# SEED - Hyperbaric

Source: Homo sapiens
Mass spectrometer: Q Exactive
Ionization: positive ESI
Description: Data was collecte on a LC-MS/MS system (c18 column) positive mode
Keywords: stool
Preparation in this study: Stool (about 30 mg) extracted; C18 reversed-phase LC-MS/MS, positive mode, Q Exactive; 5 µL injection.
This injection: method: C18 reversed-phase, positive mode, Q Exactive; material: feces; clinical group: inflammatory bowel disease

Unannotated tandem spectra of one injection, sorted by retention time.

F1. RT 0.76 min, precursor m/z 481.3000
strong (>30%): 251.1365 253.1524
medium (5-30%): 138.0526 154.0840 252.1396 120.0808
weak (<5%): 229.1544 116.0709 86.0966 72.0812 140.0683 70.0656 219.1494 84.0447 129.1023 254.1553 217.0824

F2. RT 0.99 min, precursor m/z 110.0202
strong (>30%): 87.0042
medium (5-30%): 79.0181 88.0232 96.0093 56.9653 77.9989
weak (<5%): 88.0043 86.0065 97.0097 72.9373

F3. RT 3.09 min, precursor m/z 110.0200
strong (>30%): 87.0041
medium (5-30%): 96.0093 79.0181 56.9653 88.0232 77.9990
weak (<5%): 88.0042 72.9374 86.0065 97.0095

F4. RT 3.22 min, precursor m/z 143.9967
strong (>30%): 84.9599 79.0181 88.0233
medium (5-30%): 102.9703 122.0193 120.9809 56.9653 70.0129
weak (<5%): 121.9661 98.0965 120.0235 97.0077 97.0286

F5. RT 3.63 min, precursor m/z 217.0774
strong (>30%): 217.0780
medium (5-30%): 157.0415 72.0811
weak (<5%): 157.0281 80.9479 176.9715 194.8979

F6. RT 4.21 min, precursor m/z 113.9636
strong (>30%): 71.0294 72.9374
medium (5-30%): 80.0346 90.9477 68.0499
weak (<5%): 96.0807 108.9584 113.9635 100.0243 91.0007 72.0811 69.0702 90.0197

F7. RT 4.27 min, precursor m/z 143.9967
strong (>30%): 79.0180 88.0232 84.9598
medium (5-30%): 70.0128 102.9702 56.9652 121.9661 122.0192 120.9808
weak (<5%): 97.0284 98.0964

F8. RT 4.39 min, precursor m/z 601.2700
strong (>30%): 299.1385
medium (5-30%): 253.1332 303.1339 254.1405 300.1431 285.1233 239.1175
weak (<5%): 86.0966 243.1130 255.1481 238.1109 148.0039 301.1534 363.9788 238.1717 280.1784

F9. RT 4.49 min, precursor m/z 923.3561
strong (>30%): 299.1383
medium (5-30%): 475.1709 241.1336 461.1917 300.1416
weak (<5%): 476.1756 443.1815

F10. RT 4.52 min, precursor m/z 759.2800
strong (>30%): 297.1225 583.2557
medium (5-30%): 299.1378
weak (<5%): 298.1252 339.1357 269.1275 279.1131 253.1344 469.5536 227.1183 586.4350

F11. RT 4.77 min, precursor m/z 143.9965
strong (>30%): 79.0180 88.0232 84.9597
medium (5-30%): 121.9661 70.0128 56.9652 102.9702 122.0192
weak (<5%): 120.9808 62.9294 97.0284 103.9555 98.0964

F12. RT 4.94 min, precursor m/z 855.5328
strong (>30%): 447.2492
medium (5-30%): 465.2523 448.2502
weak (<5%): 466.2574

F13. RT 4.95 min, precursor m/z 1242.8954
strong (>30%): 355.2634 373.2739
medium (5-30%): 356.2672 426.3218 374.2775 427.3273 337.2523
weak (<5%): 391.2828 245.1536

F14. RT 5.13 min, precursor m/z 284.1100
strong (>30%): 225.0785 243.1123
medium (5-30%): 228.0891 241.0972 242.1053 227.0812 226.0830 197.0838 256.1197
weak (<5%): 239.0944 225.0561 267.0869 89.0596 133.0854 80.9480 196.0759 266.2474 198.0902 284.1126 88.0290 188.7803

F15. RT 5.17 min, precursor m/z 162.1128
strong (>30%): 139.9821 140.0299 84.9598 116.9660
medium (5-30%): 162.1125 102.9701 80.9452 138.9858 105.0335
weak (<5%): 93.8786

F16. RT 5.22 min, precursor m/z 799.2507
strong (>30%): 337.0859 355.0969
medium (5-30%): 299.1392 623.2215 641.2227 325.0856 356.0980
weak (<5%): 604.2826 343.0986 70.0655 606.8087 498.7933 190.1290 230.8453 71.9109 57.9190 74.0375 52.9347

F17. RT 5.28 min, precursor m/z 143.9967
strong (>30%): 79.0180 88.0232
medium (5-30%): 121.9661 84.9598 70.0128 56.9652 102.9703 122.0192
weak (<5%): 62.9294 120.9806 103.9556 98.0964 97.0284

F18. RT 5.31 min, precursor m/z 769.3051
strong (>30%): 309.1202
medium (5-30%): 321.1209 277.1300 483.1725 310.1236
weak (<5%): 471.1742 129.1022 86.0967 84.0807 136.0758 108.9888 103.9191 223.8593 155.8389

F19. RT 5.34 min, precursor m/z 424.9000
strong (>30%): 90.9766 220.9345
medium (5-30%): 288.9211
weak (<5%): 418.8518 101.1190

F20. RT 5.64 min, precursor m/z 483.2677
strong (>30%): 437.2641 90.9767
medium (5-30%): 438.2685 90.0548

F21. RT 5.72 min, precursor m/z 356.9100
strong (>30%): 90.9767 220.9347
medium (5-30%): 288.9213

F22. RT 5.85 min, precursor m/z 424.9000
strong (>30%): 90.9767 220.9350 288.9215
weak (<5%): 288.9510

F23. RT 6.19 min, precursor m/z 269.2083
strong (>30%): 269.2079
medium (5-30%): 140.0681 237.0136 219.8692 98.1168 63.9301

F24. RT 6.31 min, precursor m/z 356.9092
strong (>30%): 90.9767 220.9347
medium (5-30%): 288.9212

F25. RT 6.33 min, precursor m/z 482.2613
strong (>30%): 421.2089 167.9796 482.2618
medium (5-30%): 124.9376 62.9821 422.2124
weak (<5%): 104.1069 90.9765

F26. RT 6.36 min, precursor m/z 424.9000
strong (>30%): 90.9766 220.9346
medium (5-30%): 288.9216
weak (<5%): 85.0284

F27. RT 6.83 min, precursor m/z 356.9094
strong (>30%): 90.9766 220.9346
medium (5-30%): 288.9213

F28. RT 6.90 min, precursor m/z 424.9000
strong (>30%): 90.9767 220.9347 288.9212

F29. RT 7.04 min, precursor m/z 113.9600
strong (>30%): 71.0294
medium (5-30%): 90.0007 99.0061 80.0345 91.0007 72.9373 100.0059 68.0498 90.9477
weak (<5%): 100.0243 96.0807 113.9635 86.0713 69.0450 58.0656 69.0703

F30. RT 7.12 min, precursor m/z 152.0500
strong (>30%): 88.0043 97.0095 152.0473
medium (5-30%): 115.9641 89.0020 100.0142 133.9746 111.0202 98.0072 138.9799 59.0734 87.0042 58.0656 128.0194 78.9992
weak (<5%): 117.9593 106.0148 116.9719 112.0177 109.0192
